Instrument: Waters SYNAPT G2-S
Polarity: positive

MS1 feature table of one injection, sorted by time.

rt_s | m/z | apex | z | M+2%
5 | 171.149 | 4.6e2 | - | -
16 | 274.932 | 5.7e2 | - | -
20 | 274.931 | 4.2e2 | - | -
24 | 279.094 | 4.4e2 | 1 | -
40 | 274.932 | 5.2e2 | - | -
55 | 98.976 | 5.9e2 | - | -
56 | 274.932 | 4.4e2 | - | -
59 | 98.976 | 5.2e2 | - | -
65 | 348.070 | 5.0e2 | - | -
71 | 154.000 | 7.6e2 | - | -
71 | 88.022 | 4.4e2 | - | -
74 | 217.068 | 4.8e2 | - | -
74 | 162.113 | 4.8e2 | - | -
84 | 170.118 | 4.9e2 | - | -
86 | 327.202 | 4.4e2 | - | -
87 | 283.175 | 4.5e2 | - | -
95 | 98.975 | 7.2e2 | - | -
95 | 352.910 | 4.4e2 | - | -
96 | 274.932 | 6.0e2 | - | -
118 | 98.976 | 6.6e2 | - | -
168 | 98.975 | 6.4e2 | - | -
169 | 274.932 | 4.2e2 | - | -
173 | 279.091 | 5.5e2 | - | -
193 | 98.976 | 7.7e2 | - | -
194 | 279.093 | 4.2e2 | - | -
207 | 98.976 | 7.9e2 | - | -
219 | 279.092 | 4.2e2 | - | -
260 | 98.975 | 6.1e2 | - | -
270 | 98.976 | 6.0e2 | - | -
280 | 98.976 | 7.2e2 | - | -
307 | 98.976 | 4.6e2 | - | -
332 | 98.975 | 5.1e2 | - | -
346 | 98.976 | 4.2e2 | - | -
349 | 279.092 | 4.7e2 | - | -
351 | 98.976 | 4.2e2 | - | -
374 | 279.093 | 4.3e2 | - | -
398 | 367.208 | 4.2e2 | - | -
398 | 158.003 | 5.9e2 | - | -
398 | 220.981 | 4.7e2 | - | -
398 | 213.999 | 5.3e2 | - | -
398 | 136.021 | 4.8e2 | - | -
399 | 153.978 | 7.3e2 | - | -
411 | 279.091 | 6.4e2 | - | -
414 | 297.058 | 5.5e2 | - | -
427 | 279.093 | 4.9e2 | - | -
446 | 297.059 | 4.3e2 | - | -
446 | 740.464 | 6.1e2 | 1 | -
454 | 357.168 | 4.6e2 | - | -
460 | 297.058 | 5.2e2 | - | -
461 | 784.491 | 4.4e2 | - | -
468 | 279.093 | 5.5e2 | - | -
470 | 357.170 | 5.2e2 | - | -
472 | 828.513 | 4.9e2 | 1 | -
473 | 297.058 | 4.3e2 | - | -
479 | 98.975 | 5.0e2 | - | -
483 | 297.058 | 5.6e2 | - | -
489 | 137.042 | 4.3e2 | - | -
501 | 297.057 | 4.6e2 | 1 | -
506 | 279.092 | 5.4e2 | - | -
509 | 236.167 | 4.2e2 | - | -
514 | 357.169 | 5.9e2 | - | -
514 | 397.162 | 4.4e2 | - | -
514 | 226.017 | 6.3e2 | - | -
515 | 246.997 | 4.7e2 | - | -
515 | 137.042 | 4.5e2 | - | -
515 | 227.011 | 6.0e2 | - | -
520 | 279.096 | 4.4e2 | - | -
522 | 357.168 | 6.4e2 | - | -
525 | 137.041 | 6.0e2 | - | -
525 | 395.240 | 5.5e2 | 1 | -
533 | 137.042 | 4.2e2 | - | -
539 | 137.042 | 6.3e2 | - | -
539 | 413.136 | 4.6e2 | 1 | -
545 | 137.042 | 4.4e2 | - | -
545 | 279.094 | 4.8e2 | - | -
548 | 332.331 | 4.3e2 | - | -
555 | 137.042 | 5.1e2 | - | -
556 | 332.330 | 4.5e2 | - | -
557 | 279.093 | 4.3e2 | - | -
565 | 297.058 | 7.8e2 | 1 | -
570 | 332.331 | 5.2e2 | - | -
571 | 413.135 | 5.7e2 | - | -
571 | 358.171 | 4.8e2 | - | -
572 | 272.943 | 4.4e2 | - | -
573 | 270.947 | 6.1e2 | - | -
573 | 358.168 | 4.4e2 | - | -
574 | 270.944 | 7.3e2 | - | -
577 | 236.165 | 4.3e2 | - | -
578 | 413.136 | 7.2e2 | - | -
580 | 358.172 | 5.4e2 | - | -
584 | 236.167 | 4.8e2 | - | -
584 | 413.137 | 7.4e2 | - | -
589 | 279.093 | 4.6e2 | - | -
592 | 137.042 | 8.6e2 | - | -
593 | 398.163 | 4.5e2 | 1 | -
594 | 236.167 | 5.1e2 | - | -
594 | 219.082 | 4.7e2 | - | -
595 | 414.137 | 4.2e2 | - | -
595 | 358.172 | 5.2e2 | - | -
595 | 279.093 | 4.8e2 | 1 | -
596 | 358.168 | 4.7e2 | - | -
605 | 137.042 | 8.3e2 | - | -
605 | 297.058 | 7.0e2 | - | -
615 | 398.164 | 5.3e2 | - | -
616 | 279.093 | 5.9e2 | - | -
618 | 358.172 | 7.0e2 | - | -
621 | 414.138 | 4.9e2 | - | -
622 | 300.992 | 5.0e2 | - | -
623 | 236.167 | 5.1e2 | - | -
625 | 375.181 | 6.1e2 | 1 | -
629 | 297.057 | 4.5e2 | - | -
632 | 398.163 | 5.5e2 | - | -
633 | 167.973 | 4.2e2 | - | -
634 | 208.007 | 6.4e2 | - | -
634 | 185.000 | 4.7e2 | - | -
635 | 398.166 | 5.8e2 | - | -
635 | 184.009 | 4.7e2 | - | -
636 | 398.162 | 6.9e2 | - | -
636 | 279.093 | 5.2e2 | - | -
639 | 358.174 | 8.4e2 | - | -
647 | 398.164 | 6.3e2 | - | -
647 | 414.137 | 5.1e2 | - | -
648 | 236.167 | 5.4e2 | - | -
651 | 375.180 | 7.0e2 | - | -
652 | 279.093 | 4.5e2 | - | -
653 | 167.018 | 4.3e2 | - | -
656 | 279.091 | 4.3e2 | - | -
660 | 371.184 | 4.4e2 | 1 | -
660 | 229.105 | 4.5e2 | - | -
661 | 359.167 | 5.1e2 | - | -
662 | 371.187 | 4.7e2 | - | -
662 | 229.105 | 4.5e2 | - | -
665 | 239.092 | 5.0e2 | - | -
666 | 310.093 | 4.5e2 | - | -
667 | 414.136 | 4.9e2 | - | -
669 | 333.335 | 6.3e2 | - | -
671 | 398.164 | 7.2e2 | - | -
673 | 398.167 | 5.3e2 | - | -
673 | 279.093 | 6.0e2 | - | -
677 | 491.113 | 5.2e2 | - | -
679 | 239.091 | 6.1e2 | - | -
680 | 359.170 | 4.9e2 | - | -
685 | 279.093 | 5.6e2 | - | -
686 | 491.113 | 4.3e2 | - | -
689 | 228.102 | 7.0e2 | - | -
690 | 415.136 | 4.3e2 | - | -
692 | 333.335 | 5.5e2 | 1 | -
692 | 167.021 | 4.6e2 | - | -
693 | 398.165 | 9.5e2 | - | -
693 | 371.185 | 5.2e2 | - | -
694 | 239.093 | 4.4e2 | - | -
701 | 332.964 | 6.5e2 | - | -
701 | 375.180 | 9.3e2 | - | -
701 | 491.112 | 4.5e2 | - | -
701 | 306.242 | 4.6e2 | - | -
702 | 234.004 | 5.6e2 | - | -
702 | 237.053 | 4.5e2 | - | -
702 | 221.201 | 4.4e2 | - | -
704 | 212.201 | 9.2e2 | - | -
704 | 371.185 | 5.0e2 | 1 | -
704 | 392.207 | 5.0e2 | - | -
704 | 339.160 | 5.7e2 | - | -
705 | 279.093 | 5.2e2 | - | -
707 | 398.162 | 5.7e2 | - | -
707 | 333.334 | 5.4e2 | - | -
707 | 279.094 | 5.3e2 | 1 | -
707 | 236.167 | 7.4e2 | - | -
711 | 374.195 | 5.7e2 | - | -
714 | 309.253 | 5.7e2 | - | -
715 | 167.019 | 5.5e2 | - | -
716 | 359.167 | 6.7e2 | - | -
717 | 359.173 | 7.6e2 | - | -
718 | 307.247 | 5.3e2 | - | -
721 | 399.158 | 4.2e2 | - | -
722 | 221.201 | 4.3e2 | - | -
722 | 371.185 | 6.0e2 | - | -
722 | 204.175 | 5.1e2 | - | -
724 | 359.171 | 4.9e2 | - | -
728 | 228.051 | 6.4e2 | - | -
729 | 415.135 | 4.8e2 | - | -
730 | 400.237 | 6.1e2 | - | -
730 | 339.157 | 4.5e2 | - | -
730 | 400.232 | 7.7e2 | 1 | -
731 | 475.139 | 5.5e2 | - | -
731 | 415.138 | 4.8e2 | - | -
734 | 333.334 | 7.3e2 | - | -
735 | 359.166 | 4.8e2 | - | -
738 | 333.335 | 9.7e2 | - | -
739 | 399.158 | 4.9e2 | - | -
740 | 359.172 | 4.9e2 | - | -
740 | 292.226 | 6.0e2 | 1 | -
740 | 279.093 | 4.7e2 | - | -
741 | 195.029 | 5.1e2 | - | -
741 | 475.143 | 4.8e2 | - | -
741 | 179.064 | 7.5e2 | - | -
741 | 339.159 | 6.2e2 | - | -
743 | 359.168 | 7.3e2 | 1 | -
746 | 371.186 | 7.8e2 | - | -
746 | 475.138 | 5.5e2 | - | -
747 | 249.196 | 7.4e2 | - | -
747 | 359.173 | 6.1e2 | - | -
749 | 936.583 | 4.4e2 | - | -
751 | 153.003 | 4.6e2 | - | -
751 | 146.081 | 8.7e2 | - | -
751 | 491.114 | 6.7e2 | - | -
751 | 415.135 | 6.1e2 | - | -
751 | 167.994 | 5.9e2 | 1 | -
751 | 339.159 | 5.5e2 | - | -
751 | 224.020 | 9.5e2 | 1 | -
753 | 183.195 | 5.7e2 | - | -
754 | 491.112 | 8.0e2 | - | -
754 | 415.133 | 7.0e2 | - | -
755 | 399.159 | 4.7e2 | - | -
755 | 392.210 | 4.4e2 | - | -
756 | 195.029 | 5.1e2 | - | -
756 | 153.003 | 4.7e2 | - | -
757 | 491.114 | 8.0e2 | - | -
757 | 399.163 | 5.7e2 | - | -
760 | 339.161 | 6.7e2 | - | -
760 | 359.174 | 6.7e2 | - | -
761 | 204.175 | 4.7e2 | - | -
761 | 167.019 | 7.7e2 | - | -
764 | 179.034 | 4.6e2 | - | -
764 | 399.161 | 6.1e2 | - | -
765 | 249.196 | 9.8e2 | 1 | -
768 | 399.174 | 4.2e2 | - | -
769 | 415.135 | 7.9e2 | - | -
770 | 339.161 | 6.2e2 | - | -
770 | 374.196 | 5.4e2 | - | -
771 | 181.033 | 4.4e2 | - | -
771 | 179.034 | 5.2e2 | - | -
771 | 400.233 | 5.7e2 | 1 | -
773 | 415.141 | 4.9e2 | - | -
773 | 399.159 | 5.8e2 | - | -
774 | 475.140 | 8.7e2 | - | -
778 | 179.036 | 4.5e2 | - | -
779 | 226.217 | 7.6e2 | - | -
779 | 359.165 | 5.9e2 | - | -
780 | 399.161 | 5.1e2 | 1 | -
783 | 399.178 | 4.6e2 | - | -
786 | 399.164 | 6.1e2 | - | -
790 | 240.269 | 4.9e2 | - | -
790 | 340.162 | 4.3e2 | - | -
791 | 376.183 | 8.2e2 | - | -
791 | 153.003 | 7.0e2 | - | -
791 | 435.147 | 4.3e2 | - | -
791 | 315.053 | 4.7e2 | - | -
793 | 491.117 | 4.9e2 | - | -
794 | 359.170 | 1.0e3 | - | -
796 | 359.163 | 4.6e2 | - | -
797 | 399.168 | 6.9e2 | - | -
799 | 195.014 | 5.3e2 | - | -
799 | 279.093 | 4.6e2 | - | -
800 | 359.175 | 7.8e2 | - | -
804 | 151.024 | 4.2e2 | - | -
805 | 399.160 | 6.5e2 | - | -
805 | 251.092 | 4.8e2 | - | -
805 | 492.116 | 4.7e2 | - | -
806 | 475.139 | 1.0e3 | 1 | -
806 | 406.222 | 4.6e2 | - | -
807 | 179.035 | 4.6e2 | 1 | -
808 | 279.093 | 9.9e2 | - | -
809 | 399.164 | 5.3e2 | - | -
809 | 372.188 | 4.2e2 | 1 | -
810 | 359.175 | 5.1e2 | - | -
810 | 255.086 | 4.4e2 | - | -
811 | 153.003 | 5.9e2 | - | -
811 | 372.191 | 5.0e2 | - | -
813 | 399.165 | 7.6e2 | - | -
815 | 72.045 | 6.5e2 | - | -
815 | 304.300 | 5.1e2 | - | -
817 | 137.009 | 6.6e2 | - | -
817 | 399.162 | 8.0e2 | - | -
817 | 406.224 | 4.6e2 | - | -
818 | 279.093 | 6.2e2 | - | -
819 | 293.109 | 7.7e2 | 1 | -
819 | 399.180 | 5.2e2 | - | -
820 | 255.087 | 4.3e2 | - | -
821 | 399.159 | 1.0e3 | - | -
823 | 399.171 | 6.1e2 | - | -
824 | 376.185 | 7.4e2 | - | -
825 | 359.175 | 8.3e2 | - | -
826 | 376.182 | 7.4e2 | - | -
826 | 399.162 | 7.0e2 | - | -
826 | 359.165 | 4.4e2 | - | -
826 | 399.181 | 6.7e2 | - | -
827 | 435.147 | 4.9e2 | - | -
828 | 297.097 | 5.2e2 | - | -
830 | 167.994 | 6.4e2 | - | -
830 | 251.091 | 4.6e2 | - | -
830 | 340.162 | 4.2e2 | - | -
832 | 179.035 | 5.4e2 | - | -
833 | 251.095 | 5.3e2 | - | -
834 | 153.004 | 7.3e2 | - | -
834 | 491.113 | 7.9e2 | - | -
836 | 399.169 | 4.7e2 | - | -
838 | 334.335 | 4.9e2 | - | -
839 | 415.139 | 6.3e2 | - | -
839 | 399.161 | 8.4e2 | - | -
840 | 360.170 | 4.4e2 | - | -
840 | 315.054 | 5.6e2 | - | -
841 | 372.187 | 6.0e2 | - | -
841 | 403.139 | 4.8e2 | - | -
843 | 179.034 | 7.0e2 | - | -
843 | 340.160 | 4.7e2 | - | -
845 | 406.222 | 4.8e2 | - | -
846 | 399.157 | 4.8e2 | - | -
848 | 297.099 | 4.2e2 | - | -
848 | 150.113 | 4.2e2 | - | -
850 | 359.174 | 8.3e2 | - | -
851 | 399.180 | 6.0e2 | - | -
851 | 240.091 | 4.8e2 | - | -
851 | 475.139 | 8.7e2 | - | -
853 | 297.097 | 4.5e2 | - | -
856 | 360.172 | 4.7e2 | - | -
857 | 179.034 | 7.0e2 | - | -
857 | 586.004 | 4.3e2 | - | -
858 | 240.093 | 5.0e2 | - | -
859 | 399.167 | 9.6e2 | - | -
859 | 415.139 | 9.2e2 | - | -
860 | 406.226 | 5.0e2 | - | -
860 | 304.299 | 4.8e2 | - | -
861 | 359.178 | 4.6e2 | - | -
863 | 399.169 | 4.3e2 | - | -
863 | 476.141 | 4.4e2 | - | -
863 | 376.179 | 4.8e2 | - | -
865 | 399.178 | 6.6e2 | - | -
865 | 406.222 | 5.6e2 | - | -
867 | 399.170 | 4.2e2 | - | -
871 | 399.181 | 6.4e2 | - | -
873 | 571.931 | 5.8e2 | - | -
874 | 269.102 | 4.2e2 | - | -
875 | 365.278 | 5.2e2 | - | -
876 | 399.158 | 7.7e2 | 1 | -
876 | 359.163 | 5.9e2 | - | -
876 | 573.931 | 4.7e2 | - | -
877 | 374.982 | 5.2e2 | - | -
877 | 399.168 | 6.0e2 | - | -
878 | 399.181 | 5.0e2 | - | -
879 | 372.187 | 8.1e2 | - | -
879 | 393.209 | 4.7e2 | - | -
880 | 374.982 | 4.6e2 | - | -
881 | 151.024 | 4.7e2 | - | -
881 | 535.251 | 4.2e2 | - | -
881 | 279.093 | 5.4e2 | - | -
881 | 399.181 | 5.1e2 | - | -
881 | 340.162 | 4.7e2 | - | -
881 | 153.003 | 1.0e3 | - | -
886 | 416.137 | 4.2e2 | - | -
888 | 491.116 | 5.7e2 | - | -
888 | 297.098 | 4.8e2 | - | -
889 | 279.093 | 5.1e2 | - | -
890 | 134.993 | 4.6e2 | - | -
890 | 492.113 | 5.3e2 | - | -
891 | 279.095 | 6.0e2 | - | -
891 | 399.181 | 4.8e2 | - | -
891 | 359.178 | 7.5e2 | - | -
899 | 315.055 | 7.7e2 | - | -
899 | 304.300 | 5.5e2 | - | -
899 | 399.179 | 8.3e2 | - | -
899 | 406.223 | 7.6e2 | - | -
899 | 372.191 | 5.8e2 | - | -
900 | 340.163 | 5.5e2 | - | -
900 | 279.092 | 5.4e2 | - | -
900 | 240.230 | 7.7e2 | - | -
901 | 399.175 | 7.8e2 | - | -
901 | 1068.485 | 7.1e2 | - | -
901 | 393.206 | 5.3e2 | - | -
902 | 297.099 | 4.2e2 | - | -
902 | 393.210 | 5.5e2 | - | -
903 | 375.199 | 5.0e2 | - | -
903 | 360.171 | 5.3e2 | - | -
903 | 297.097 | 4.6e2 | 1 | -
904 | 492.115 | 5.6e2 | - | -
904 | 476.141 | 4.7e2 | - | -
906 | 393.207 | 4.3e2 | - | -
906 | 535.249 | 6.4e2 | - | -
907 | 134.993 | 5.0e2 | - | -
908 | 360.169 | 4.4e2 | - | -
910 | 240.093 | 8.2e2 | - | -
910 | 340.161 | 6.9e2 | - | -
910 | 279.094 | 7.3e2 | - | -
911 | 399.158 | 8.6e2 | - | -
913 | 340.161 | 6.2e2 | - | -
914 | 318.927 | 8.2e2 | - | -
916 | 570.929 | 7.9e2 | 1 | 101
916 | 269.101 | 5.0e2 | - | -
916 | 377.184 | 4.3e2 | - | -
916 | 476.143 | 4.6e2 | - | -
918 | 435.151 | 5.5e2 | - | -
918 | 297.097 | 5.3e2 | - | -
918 | 340.160 | 5.3e2 | - | -
920 | 248.201 | 5.7e2 | - | -
920 | 272.258 | 8.8e2 | - | -
920 | 436.150 | 4.7e2 | - | -
920 | 377.181 | 6.3e2 | - | -
923 | 151.024 | 5.1e2 | - | -
923 | 476.139 | 4.3e2 | - | -
926 | 399.177 | 6.2e2 | - | -
926 | 360.173 | 4.5e2 | - | -
